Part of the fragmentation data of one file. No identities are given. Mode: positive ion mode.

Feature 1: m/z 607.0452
197.9898 14
198.9977 43
335.0130 100
471.0286 78
607.0447 48

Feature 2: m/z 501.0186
136.9851 7
187.9780 6
214.9716 42
228.9871 24
279.7281 6
281.3043 7
285.0441 6
288.7252 6
342.3661 6
350.9871 44
365.0025 90
395.2538 6
487.4695 7
501.0182 100

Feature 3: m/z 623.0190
213.9635 17
214.9715 18
238.1887 6
350.9868 100
451.3051 4
473.4945 4
485.9948 4
487.0031 37
488.0057 7
529.3267 4
560.2391 4
623.0184 74

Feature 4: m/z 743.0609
198.9977 34
260.2780 5
335.0129 97
392.2592 5
471.0288 100
472.0323 6
473.2299 5
513.9351 6
525.0649 5
549.0355 5
607.0443 55
648.7197 5
666.4674 5
743.0593 27

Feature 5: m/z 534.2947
104.1076 100
129.0491 6
142.9110 6
281.0823 6
281.3078 6
354.9255 6
382.6718 6
387.6726 6
409.7751 6
423.9833 6
443.0033 6
449.8254 6
475.2209 41
534.2945 18

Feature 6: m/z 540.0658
162.9713 6
180.8404 6
268.0338 29
355.0062 6
390.8940 6
402.1107 7
403.0417 36
404.0496 87
450.7462 6
460.3540 6
461.1264 6
469.3192 7
511.8968 6
540.0651 100

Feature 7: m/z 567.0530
159.0054 19
295.0206 31
431.0363 100
567.0521 98

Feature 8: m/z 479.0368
146.8659 19
166.9111 20
242.7653 19
305.9684 20
306.9470 20
312.9431 20
328.8056 21
330.1752 19
343.0420 24
343.0663 22
412.9679 20
419.2548 29
433.0561 21
479.0364 100

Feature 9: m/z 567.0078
150.8305 5
159.0054 25
243.2318 5
295.0206 28
295.8038 6
296.0238 5
300.9749 5
331.2003 5
390.9989 7
409.3234 5
414.3692 5
431.0364 100
432.0396 7
565.4391 5

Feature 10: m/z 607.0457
197.9900 13
198.9977 65
335.0131 100
336.0165 5
470.0209 5
471.0287 66
607.0445 86

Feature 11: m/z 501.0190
164.9047 5
214.9716 7
228.9870 10
230.1158 7
298.7892 6
312.9032 6
350.9868 42
358.0766 6
362.7874 5
365.0026 40
366.0056 8
385.7149 5
447.4332 6
501.0182 100

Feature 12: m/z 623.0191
214.9715 18
350.9869 100
486.0478 4
487.0026 80
488.0060 8
623.0186 73

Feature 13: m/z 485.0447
131.0127 3
140.0686 4
198.9977 29
213.0132 14
213.9636 3
231.0616 3
301.0125 3
312.6622 3
334.0050 3
335.0132 44
349.0286 48
405.7374 3
475.4539 3
485.0445 100

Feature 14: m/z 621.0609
155.1594 5
194.1510 5
198.9978 28
213.0134 17
238.1994 7
334.0053 4
335.0132 55
336.0164 5
349.0287 46
408.0674 5
471.0287 19
485.0443 45
486.0477 8
621.0602 100

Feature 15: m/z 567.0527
159.0055 32
166.8896 6
211.9674 6
222.8327 5
245.8166 5
251.0314 5
295.0207 28
339.2919 5
390.9986 21
406.4022 5
425.8282 5
431.0361 100
528.7145 6
567.0522 60

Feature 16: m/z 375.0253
128.9504 5
151.1746 5
159.0054 7
191.0283 5
201.8048 5
218.9197 5
223.1029 6
236.2282 5
239.0312 25
240.0390 23
277.1160 6
340.3062 5
343.7094 6
375.0248 100

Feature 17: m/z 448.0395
137.0238 5
159.0055 100
176.0081 71
177.0158 6
248.0033 4
253.8912 5
295.0208 18
297.0363 5
310.0827 4
311.9974 4
312.0234 40
313.0311 52
448.0389 23

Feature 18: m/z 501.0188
115.8630 4
148.8551 4
214.9716 22
228.9872 17
271.1914 5
290.9274 5
349.0285 4
350.9869 35
351.9904 5
365.0027 63
448.1602 4
462.0572 5
474.7398 4
501.0181 100

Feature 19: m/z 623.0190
198.9974 5
213.9637 5
214.9715 33
238.1931 7
320.9283 5
349.0285 5
349.9788 6
350.9869 100
351.9904 6
473.5707 4
486.0476 8
487.0024 79
488.0057 7
623.0182 76

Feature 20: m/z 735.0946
109.1280 6
159.0054 7
214.8816 6
221.7717 6
288.2730 8
289.9670 6
336.8480 7
463.0621 14
472.8808 6
514.2877 6
563.7937 6
599.0776 26
643.8091 6
735.0933 100

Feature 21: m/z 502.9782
137.0898 5
173.0209 7
179.9862 5
223.8890 6
230.9453 32
232.9448 5
317.8720 5
330.3237 5
354.1518 5
365.9522 7
366.9606 100
370.0856 5
403.2926 5
502.9762 44

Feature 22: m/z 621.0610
198.9976 12
213.0133 5
238.2106 4
335.0131 29
342.6928 3
349.0287 18
349.9792 4
470.0203 4
471.0285 12
485.0446 38
527.9957 3
571.0988 4
610.9769 4
621.0602 100

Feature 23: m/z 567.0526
159.0055 16
295.0205 38
390.9987 13
431.0362 100
432.0398 5
567.0519 85

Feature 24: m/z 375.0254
133.9917 6
136.8733 6
141.8970 6
146.8720 6
159.0055 7
188.7729 6
195.0029 11
222.1527 6
240.0392 10
241.0107 6
261.7834 6
265.2390 6
363.7708 6
375.0250 100

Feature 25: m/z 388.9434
102.8858 11
104.9917 11
109.8761 12
142.0874 11
213.9607 11
221.7621 11
232.0008 12
239.0096 12
247.0304 12
251.9193 20
252.9270 100
263.3022 12
316.9354 12
388.9425 38

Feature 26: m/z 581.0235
136.8550 15
189.9603 14
194.9894 14
199.0727 14
243.7945 16
328.2533 14
375.2495 16
407.6986 17
431.0369 61
445.0523 100
491.2156 14
491.2244 18
517.8796 16
533.8698 19

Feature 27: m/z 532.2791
104.1077 44
217.0620 7
219.9718 7
285.2354 6
311.0085 6
355.9872 6
356.9953 22
367.4492 6
441.8432 6
447.0346 7
466.6717 6
473.2052 26
477.8347 6
532.2786 100

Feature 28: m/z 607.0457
197.9900 5
198.9977 25
238.3003 5
335.0131 50
442.4993 3
469.5728 4
470.0207 5
471.0288 55
472.0312 4
488.8440 3
506.9570 3
529.4122 4
593.1095 4
607.0444 100

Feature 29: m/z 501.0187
101.8704 5
208.8462 6
214.9715 22
228.9872 23
271.9363 5
274.3177 6
350.9869 54
365.0025 100
415.0651 6
422.4784 6
423.8604 5
428.8860 6
466.1538 6
501.0184 90

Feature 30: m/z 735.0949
159.0055 8
173.0212 9
309.0363 8
313.0314 9
381.1693 8
449.0466 11
463.0625 36
570.4648 8
585.0623 9
599.0783 33
602.9588 7
668.6075 7
723.6249 7
735.0941 100

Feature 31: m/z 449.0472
115.9509 3
140.0965 3
159.0055 40
180.1686 4
245.1769 3
255.0845 4
292.6917 3
295.0208 13
296.9586 4
313.0311 36
321.9745 4
371.2493 3
402.7721 3
449.0469 100

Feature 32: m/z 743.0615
118.0849 4
171.9742 4
198.9977 47
317.0028 4
335.0130 100
395.0450 5
471.0288 71
491.1485 5
491.1700 8
607.0444 19
611.2268 4
709.1752 5
726.6438 5
743.0596 15

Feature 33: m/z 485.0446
151.0147 6
154.1565 5
197.9898 20
198.9976 100
212.0052 5
213.0131 61
233.0803 6
238.1963 6
241.0640 5
334.0056 5
335.0129 51
349.0285 48
401.8881 5
485.0443 57

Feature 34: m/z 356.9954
131.0482 5
144.0351 5
159.8597 5
175.7946 5
176.9922 6
212.0831 6
219.9718 12
220.9794 100
240.2222 5
254.1043 6
298.1908 5
321.9570 6
346.7119 5
356.9951 43

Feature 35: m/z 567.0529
159.0054 51
174.0145 6
196.9712 6
295.0205 36
325.0394 5
355.3426 5
376.9833 6
382.9172 5
390.9986 8
431.0365 100
509.9711 7
515.4073 6
540.2612 6
567.0522 31

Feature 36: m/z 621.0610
198.9978 56
213.0132 12
236.3004 7
236.9704 7
238.1918 7
276.9386 7
308.0237 7
335.0131 81
349.0287 69
471.0290 36
485.0446 71
537.0464 8
575.4981 7
621.0604 100

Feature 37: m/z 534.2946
104.1076 52
105.9670 3
215.2329 3
239.1332 4
268.7572 3
312.8620 3
318.8883 3
381.7970 3
407.1406 3
435.9848 3
474.0414 3
475.2210 39
507.1382 3
534.2944 100

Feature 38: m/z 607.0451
197.9899 10
198.9976 53
335.0129 100
470.0204 5
471.0287 44
472.0320 7
607.0444 32

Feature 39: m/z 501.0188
164.9212 4
214.9714 27
228.9870 13
247.7998 4
253.8733 4
350.0319 4
350.9868 46
365.0025 80
410.3532 4
416.0441 4
425.4232 4
434.0915 4
491.1480 4
501.0182 100

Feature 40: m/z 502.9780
104.1076 11
230.9453 40
353.0425 7
366.0057 9
366.9608 100
366.9999 7
372.9027 7
387.3521 7
443.2521 10
444.2554 7
478.5849 7
485.2070 7
489.0152 7
502.9760 47

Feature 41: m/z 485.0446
144.8293 3
168.1778 3
197.9899 4
198.9978 6
213.0131 3
260.9656 3
269.9447 3
292.8627 3
335.0131 32
349.0287 48
349.9789 4
350.9865 3
361.0553 3
485.0443 100

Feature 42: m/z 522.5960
104.1076 13
125.8849 2
169.9861 3
177.2304 2
184.0734 22
194.0815 2
232.1815 2
245.2319 2
343.0645 2
380.1528 2
429.8597 2
454.7053 2
457.9077 2
522.5958 100

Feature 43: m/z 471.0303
197.9899 9
198.9977 82
335.0132 100
336.0164 7
471.0289 56

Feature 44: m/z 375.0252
100.9159 6
156.8108 8
167.0724 6
169.7974 7
235.2720 6
240.0390 6
250.9281 6
301.8220 8
308.7555 6
314.2860 6
329.0818 6
338.1909 6
359.3975 7
375.0247 100

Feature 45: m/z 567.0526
159.0053 43
213.0637 5
254.8679 5
294.9793 5
295.0207 25
355.8446 5
390.9990 8
431.0361 100
432.0398 8
441.2339 5
485.8994 5
558.0051 5
560.0588 5
567.0521 32

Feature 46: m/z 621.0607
132.9023 6
198.9976 53
213.0133 27
238.2039 8
304.8935 6
335.0128 78
349.0286 65
471.0290 28
485.0440 89
491.1487 7
601.6654 7
606.8514 7
611.2876 6
621.0599 100

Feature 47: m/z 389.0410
165.8383 4
214.0055 4
216.1308 4
239.0093 17
244.8800 4
252.9271 24
254.1019 5
258.9938 4
268.2306 4
274.3039 4
295.1054 4
342.2687 4
368.0963 4
389.0404 100

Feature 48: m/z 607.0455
197.9898 15
198.9975 49
334.0048 8
335.0128 100
471.0284 58
607.0443 60

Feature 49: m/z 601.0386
292.7835 7
325.6799 7
328.0502 10
344.0347 7
374.4373 7
396.1613 7
450.0500 8
464.0656 12
465.0203 28
491.2002 7
500.4963 8
533.7441 7
564.5916 8
601.0370 100

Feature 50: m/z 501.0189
148.0982 4
163.0527 4
196.0220 4
212.1341 4
213.9637 8
214.9715 50
228.9871 5
292.9263 5
350.9869 67
365.0025 100
455.8713 5
501.0187 52

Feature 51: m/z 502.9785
203.2210 5
230.9453 31
263.0947 5
276.1834 5
287.8870 5
344.4192 5
351.9902 6
366.9608 100
375.7383 5
389.1346 5
436.7124 5
479.1104 5
500.8170 5
502.9765 65

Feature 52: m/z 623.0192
176.8402 3
184.0733 3
214.9715 3
238.1847 3
238.1888 3
350.9870 33
357.7178 3
472.0324 3
487.0029 60
488.0065 4
537.1291 3
572.8459 3
609.8161 3
623.0185 100

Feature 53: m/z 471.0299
197.9898 5
198.9977 40
334.0052 4
335.0131 100
383.1295 4
471.0291 59

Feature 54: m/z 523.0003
104.1078 68
116.1063 9
131.9821 10
139.0504 10
184.0734 100
236.9535 12
360.4243 9
386.9845 21
426.4413 10
467.9705 12
472.4564 10
498.2102 10
513.7003 9
522.9997 13

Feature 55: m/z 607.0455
197.9898 11
198.9978 43
335.0131 100
471.0289 91
607.0449 70

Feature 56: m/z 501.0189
115.9887 6
129.8589 6
163.1960 6
214.9714 12
234.2129 6
236.9699 6
261.7456 6
265.8221 7
350.9868 39
365.0025 68
382.2566 6
393.9173 6
470.7393 7
501.0182 100

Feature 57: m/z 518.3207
104.1077 27
146.9821 4
459.2471 30
518.3204 100

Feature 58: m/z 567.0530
105.9908 4
159.0054 24
177.0156 4
274.0648 3
281.0953 3
295.0206 16
367.1969 4
375.0253 4
390.9991 11
431.0363 64
432.0397 7
452.7778 4
524.1142 4
567.0521 100

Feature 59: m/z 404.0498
132.0187 6
142.0596 4
159.0057 15
234.9590 5
267.0260 7
268.0339 100
268.0735 4
348.0636 4
358.1363 5
397.3277 4
404.0495 14

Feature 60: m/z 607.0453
141.0550 3
198.9977 25
238.2959 5
246.2048 4
335.0131 63
336.0162 4
428.9964 3
471.0286 80
472.0323 4
476.5168 3
489.0263 11
491.1900 4
589.5655 3
607.0449 100

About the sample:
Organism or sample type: Bathymodiolus puteoserpentis
Sample: method: AP-MALDI imaging, DHB matrix, positive mode
Data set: MetaboLights MTBLS805 - GNPS Spatial metabolomics of in situ, host-microbe interactions (On-tissue MALDI imaging MS/MS assay)
Accession: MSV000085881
